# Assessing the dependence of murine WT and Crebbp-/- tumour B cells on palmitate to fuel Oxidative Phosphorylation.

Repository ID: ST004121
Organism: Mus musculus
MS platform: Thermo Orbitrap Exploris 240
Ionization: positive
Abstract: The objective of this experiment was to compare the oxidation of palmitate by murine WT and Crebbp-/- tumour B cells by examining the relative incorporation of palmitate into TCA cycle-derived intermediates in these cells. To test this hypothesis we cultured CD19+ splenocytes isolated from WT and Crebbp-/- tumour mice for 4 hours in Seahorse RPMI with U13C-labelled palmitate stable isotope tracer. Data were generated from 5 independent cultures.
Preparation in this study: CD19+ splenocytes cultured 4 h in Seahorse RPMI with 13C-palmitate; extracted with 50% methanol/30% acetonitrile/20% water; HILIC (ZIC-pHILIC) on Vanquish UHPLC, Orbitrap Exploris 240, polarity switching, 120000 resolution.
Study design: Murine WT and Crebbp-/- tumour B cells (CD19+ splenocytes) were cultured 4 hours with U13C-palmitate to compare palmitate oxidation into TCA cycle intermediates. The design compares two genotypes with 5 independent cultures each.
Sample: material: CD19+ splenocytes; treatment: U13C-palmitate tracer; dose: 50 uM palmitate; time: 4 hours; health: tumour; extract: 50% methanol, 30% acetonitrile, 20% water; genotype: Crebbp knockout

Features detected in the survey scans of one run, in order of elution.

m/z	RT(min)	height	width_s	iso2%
90.055	2.57	2.0e5	7	-
256.166	2.57	1.8e5	8	-
611.185	2.57	1.8e5	40	-
146.084	2.57	1.6e5	6	-
343.154	2.57	1.6e5	61	-
421.233	2.57	1.3e5	28	-
172.133	2.57	1.2e5	43	-
734.679	2.57	1.1e5	11	-
283.227	2.57	8.2e4	57	-
570.458	2.57	8.0e4	20	-
94.065	2.57	6.5e4	6	-
556.442	2.57	5.6e4	17	-
123.092	2.59	6.0e5	10	-
221.170	2.59	3.7e5	6	-
193.134	2.59	2.8e5	16	-
144.982	2.59	2.4e5	13	-
428.374	2.59	2.1e5	6	-
165.102	2.59	1.9e5	17	-
318.170	2.59	1.9e5	18	-
257.165	2.59	1.8e5	25	-
438.379	2.59	1.8e5	22	-
254.150	2.59	1.7e5	6	-
227.164	2.59	1.7e5	26	-
170.096	2.59	1.7e5	11	-
332.149	2.59	1.5e5	70	-
272.258	2.59	1.4e5	9	-
360.181	2.59	1.3e5	33	-
331.202	2.59	1.2e5	52	-
239.149	2.59	1.2e5	18	-
258.153	2.59	1.1e5	35	-
198.128	2.59	8.5e4	25	-
468.390	2.59	8.3e4	26	-
258.206	2.59	7.9e4	22	-
207.149	2.59	7.0e4	17	-
405.223	2.59	6.7e4	13	-
271.118	2.59	6.6e4	12	-
437.228	2.59	5.7e4	19	-
151.097	2.61	1.2e6	4	-
244.191	2.61	1.1e6	4	-
707.428	2.61	1.0e6	4	-
226.180	2.61	7.8e5	5	-
313.176	2.61	7.3e5	16	-
735.460	2.61	6.4e5	4	-
438.298	2.61	5.5e5	4	-
466.329	2.61	5.5e5	6	-
318.359	2.61	5.2e5	5	-
371.327	2.61	4.6e5	4	-
480.345	2.61	4.6e5	4	-
426.358	2.61	4.3e5	5	-
168.123	2.61	3.9e5	4	-
546.353	2.61	3.9e5	4	-
110.060	2.61	3.3e5	5	-
398.327	2.61	3.2e5	5	-
272.113	2.61	2.8e5	4	-
240.171	2.61	2.6e5	6	-
388.197	2.61	2.5e5	10	-
243.149	2.61	2.0e5	39	-
538.387	2.61	2.0e5	4	-
370.186	2.61	1.6e5	10	-
302.139	2.61	1.6e5	7	-
284.295	2.61	1.3e5	9	-
181.134	2.61	1.3e5	10	-
197.117	2.61	1.0e5	11	-
152.107	2.61	1.0e5	4	-
317.186	2.61	7.5e4	24	-
179.064	2.61	6.4e4	164	-
392.207	2.61	6.4e4	31	-
380.174	2.62	1.2e6	3	-
302.305	2.62	1.2e6	5	-
454.293	2.62	1.1e6	4	-
372.311	2.62	1.0e6	4	-
512.394	2.62	1.0e6	4	-
244.133	2.62	7.3e5	4	-
214.253	2.62	6.7e5	3	-
232.118	2.62	6.6e5	6	-
508.376	2.62	6.1e5	4	-
309.181	2.62	5.6e5	3	-
260.128	2.62	5.2e5	3	-
518.322	2.62	5.0e5	4	-
161.092	2.62	4.6e5	3	-
237.123	2.62	3.8e5	3	-
392.192	2.62	3.5e5	4	-
183.102	2.62	3.5e5	4	-
201.112	2.62	3.4e5	4	-
261.121	2.62	3.2e5	5	-
202.107	2.62	3.1e5	4	-
316.285	2.62	3.1e5	3	-
83.060	2.62	3.1e5	23	-
225.123	2.62	3.0e5	4	-
251.139	2.62	2.9e5	3	-
212.164	2.62	2.8e5	5	-
226.107	2.62	2.7e5	5	-
314.180	2.62	2.7e5	8	-
168.102	2.62	2.6e5	3	-
180.102	2.62	2.6e5	5	-
126.091	2.62	2.6e5	4	-
344.280	2.62	2.6e5	3	-
222.113	2.62	2.4e5	87	-
244.118	2.62	2.4e5	6	-
242.139	2.62	2.4e5	5	-
198.112	2.62	2.3e5	5	-
214.107	2.62	2.3e5	3	-
210.112	2.62	2.2e5	5	-
324.144	2.62	2.2e5	6	-
286.201	2.62	2.2e5	10	-
404.192	2.62	2.2e5	3	-
399.213	2.62	2.1e5	6	-
195.113	2.62	2.1e5	4	-
227.139	2.62	2.0e5	4	-
295.165	2.62	2.0e5	4	-
254.139	2.62	1.8e5	4	-
209.129	2.62	1.7e5	5	-
182.118	2.62	1.7e5	6	-
246.134	2.62	1.7e5	4	-
216.123	2.62	1.7e5	6	-
166.086	2.62	1.6e5	3	-
294.134	2.62	1.6e5	18	-
265.118	2.62	1.6e5	21	-
230.175	2.62	1.6e5	6	-
217.107	2.62	1.6e5	4	-
224.128	2.62	1.6e5	6	-
242.284	2.62	1.5e5	5	-
213.149	2.62	1.5e5	31	-
227.128	2.62	1.4e5	6	-
300.144	2.62	1.4e5	7	-
211.108	2.62	1.4e5	3	-
240.123	2.62	1.4e5	7	-
142.086	2.62	1.3e5	12	-
216.159	2.62	1.3e5	6	-
167.118	2.62	1.3e5	6	-
312.326	2.62	1.3e5	32	-
184.097	2.62	1.3e5	6	-
308.197	2.62	1.2e5	28	-
320.170	2.62	1.2e5	6	-
272.186	2.62	1.2e5	4	-
207.113	2.62	1.2e5	6	-
221.129	2.62	1.2e5	5	-
183.113	2.62	1.2e5	5	-
156.102	2.62	1.1e5	6	-
283.165	2.62	1.1e5	10	-
299.160	2.62	1.1e5	11	-
366.191	2.62	1.1e5	11	-
200.128	2.62	1.1e5	6	-
314.269	2.62	1.1e5	31	-
229.118	2.62	1.1e5	17	-
199.133	2.62	1.1e5	28	-
374.181	2.62	1.0e5	6	-
181.122	2.62	1.0e5	44	-
331.186	2.62	9.5e4	17	-
211.144	2.62	9.0e4	24	-
226.994	2.62	8.9e4	10	-
342.202	2.62	8.6e4	18	-
354.191	2.62	8.5e4	10	-
185.117	2.62	8.4e4	29	-
330.264	2.62	8.1e4	12	-
260.186	2.64	1.3e6	4	-
304.212	2.64	1.0e6	4	-
188.092	2.64	1.0e6	3	-
139.050	2.64	9.5e5	3	-
312.239	2.64	9.4e5	3	-
113.071	2.64	6.9e5	5	-
509.185	2.64	5.2e5	4	-
184.091	2.64	3.3e5	3	-
170.118	2.64	3.3e5	5	-
147.076	2.64	3.1e5	3	-
302.196	2.64	2.6e5	5	-
172.097	2.64	2.3e5	7	-
196.097	2.64	2.3e5	4	-
112.076	2.64	2.0e5	6	-
125.071	2.64	2.0e5	5	-
258.170	2.64	1.8e5	5	-
506.206	2.64	1.5e5	9	-
168.066	2.64	1.4e5	9	-
157.097	2.64	1.3e5	6	-
185.092	2.64	1.2e5	5	-
360.363	2.64	1.1e5	4	-
143.082	2.64	8.0e4	26	-
181.097	2.64	7.0e4	14	-
245.113	2.65	7.5e4	4	-
246.170	2.67	7.8e5	5	-
505.222	2.67	1.3e5	11	-
335.314	2.67	7.7e4	11	-
168.113	2.67	7.5e4	11	-
342.373	2.67	6.7e4	6	-
229.061	2.67	5.9e4	4	-
194.085	2.68	8.6e5	7	-
212.088	2.68	3.1e5	10	-
315.301	2.68	3.0e5	9	-
170.081	2.70	6.1e5	6	-
280.121	2.70	4.6e5	12	-
103.087	2.70	2.5e5	4	-
430.389	2.70	1.7e5	8	-
237.185	2.70	6.2e4	202	-
380.337	2.70	5.7e4	202	-
213.101	2.71	1.2e5	13	-
261.160	2.73	1.2e5	20	-
334.311	2.74	3.1e5	17	-
91.054	2.74	8.0e4	18	-
402.358	2.76	1.3e5	17	-
182.085	2.76	1.0e5	46	-
